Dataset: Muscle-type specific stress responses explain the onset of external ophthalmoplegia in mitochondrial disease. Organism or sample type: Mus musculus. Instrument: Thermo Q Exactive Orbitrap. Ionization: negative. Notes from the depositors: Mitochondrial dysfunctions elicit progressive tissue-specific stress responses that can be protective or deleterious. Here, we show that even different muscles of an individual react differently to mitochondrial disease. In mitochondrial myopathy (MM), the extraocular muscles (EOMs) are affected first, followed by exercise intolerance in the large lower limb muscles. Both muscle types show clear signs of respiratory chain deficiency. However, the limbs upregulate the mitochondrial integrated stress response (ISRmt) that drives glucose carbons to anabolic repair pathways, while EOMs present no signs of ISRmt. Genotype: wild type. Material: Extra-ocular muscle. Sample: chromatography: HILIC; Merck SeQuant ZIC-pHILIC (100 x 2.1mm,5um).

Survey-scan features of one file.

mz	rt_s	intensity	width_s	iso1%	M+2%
284.267	1040	2.8e5	40	-	-
59.997	1040	2.1e5	14	-	-
59.985	1041	2.9e5	11	-	-
85.030	1043	3.3e5	41	-	-
256.236	1046	3.6e5	49	-	-
152.927	1046	2.5e5	20	-	-
227.201	1050	2.0e5	13	-	-
61.005	1052	3.6e6	4	-	-
156.012	1052	4.4e5	50	-	-
86.025	1054	1.6e5	13	-	-
61.999	1055	2.9e5	10	-	-
102.056	1056	1.9e5	11	-	-
103.015	1058	2.6e5	15	-	-
100.986	1058	2.4e5	27	-	-
60.988	1060	1.8e6	11	-	-
152.927	1060	2.8e5	7	-	-
74.025	1064	1.8e5	13	-	-
87.045	1064	1.6e5	7	-	-
60.980	1065	2.2e6	6	-	-
129.092	1066	1.7e5	8	-	-
117.020	1070	1.9e5	12	-	-
227.202	1072	2.5e5	21	-	-
85.030	1073	2.7e5	110	-	-
59.997	1079	2.8e5	50	-	-
148.962	1081	2.2e5	16	-	-
102.056	1083	2.5e5	36	-	-
115.040	1084	4.0e5	29	-	-
60.980	1086	5.2e6	4	-	-
60.988	1086	1.5e6	21	-	-
100.986	1087	2.1e5	16	-	-
101.025	1095	2.1e5	41	-	-
61.006	1097	5.7e6	6	-	-
61.997	1097	1.0e6	7	-	-
60.989	1099	1.4e6	12	-	-
237.124	1102	2.2e5	7	-	-
87.045	1102	1.6e5	10	-	-
59.985	1105	2.4e5	23	-	-
120.972	1105	2.2e5	5	-	-
60.021	1107	2.5e5	132	-	-
98.967	1107	2.3e5	6	-	-
100.986	1109	2.6e5	7	-	-
61.006	1111	5.5e6	6	-	-
90.028	1111	5.5e5	42	-	-
115.040	1111	3.0e5	32	-	-
61.006	1112	5.7e6	4	-	-
60.990	1112	2.8e6	12	-	-
87.045	1116	2.5e5	8	-	-
148.962	1118	2.3e5	22	-	-
227.202	1118	2.2e5	14	-	-
129.092	1120	1.9e5	33	-	-
117.020	1122	2.0e5	13	-	-
60.998	1124	1.9e6	8	-	-
61.006	1127	5.6e6	6	-	-
60.988	1129	1.8e6	14	-	-
74.025	1135	1.6e5	10	-	-
86.025	1136	1.5e5	12	-	-
213.078	1138	2.8e5	18	-	-
98.967	1138	2.1e5	15	-	-
101.025	1139	1.9e5	11	-	-
129.092	1141	3.1e5	11	-	-
148.962	1143	2.4e5	15	-	-
59.985	1143	2.1e5	8	-	-
227.202	1145	2.7e5	19	-	-
102.056	1146	3.0e5	19	-	-
59.997	1149	2.9e5	93	-	-
100.986	1149	2.1e5	36	-	-
134.961	1153	4.2e5	56	-	-
237.124	1154	3.6e5	68	-	-
152.927	1154	1.7e5	18	-	-
98.967	1155	1.9e5	10	-	-
61.006	1157	2.9e6	7	-	-
60.997	1157	1.4e6	10	-	-
94.993	1158	6.9e5	91	-	-
148.962	1158	2.1e5	10	-	-
256.236	1160	2.0e5	7	-	-
116.072	1163	2.9e5	32	-	-
91.648	1166	1.5e5	26	-	-
74.025	1167	2.0e5	14	-	-
100.986	1170	2.1e5	12	-	-
227.202	1172	2.4e5	21	-	-
60.980	1174	4.1e6	7	-	-
152.927	1177	1.8e5	11	-	-
61.005	1179	2.3e6	5	-	-
61.012	1179	3.2e5	8	-	-
60.988	1186	1.3e6	10	-	-
237.124	1186	4.3e5	5	-	-
87.045	1190	1.9e5	11	-	-
213.078	1191	2.1e5	8	-	-
60.980	1192	5.6e6	8	-	-
90.972	1192	1.4e6	266	-	-
148.962	1194	3.2e5	79	-	-
152.927	1195	2.1e5	13	-	-
72.009	1195	2.0e5	6	-	-
120.972	1198	3.2e5	100	-	-
128.035	1198	1.4e5	15	-	-
227.202	1201	1.4e5	14	-	-
101.025	1202	3.1e5	14	-	-
116.072	1203	3.0e5	26	-	-
60.988	1204	1.6e6	14	-	-
256.236	1207	2.2e5	27	-	-
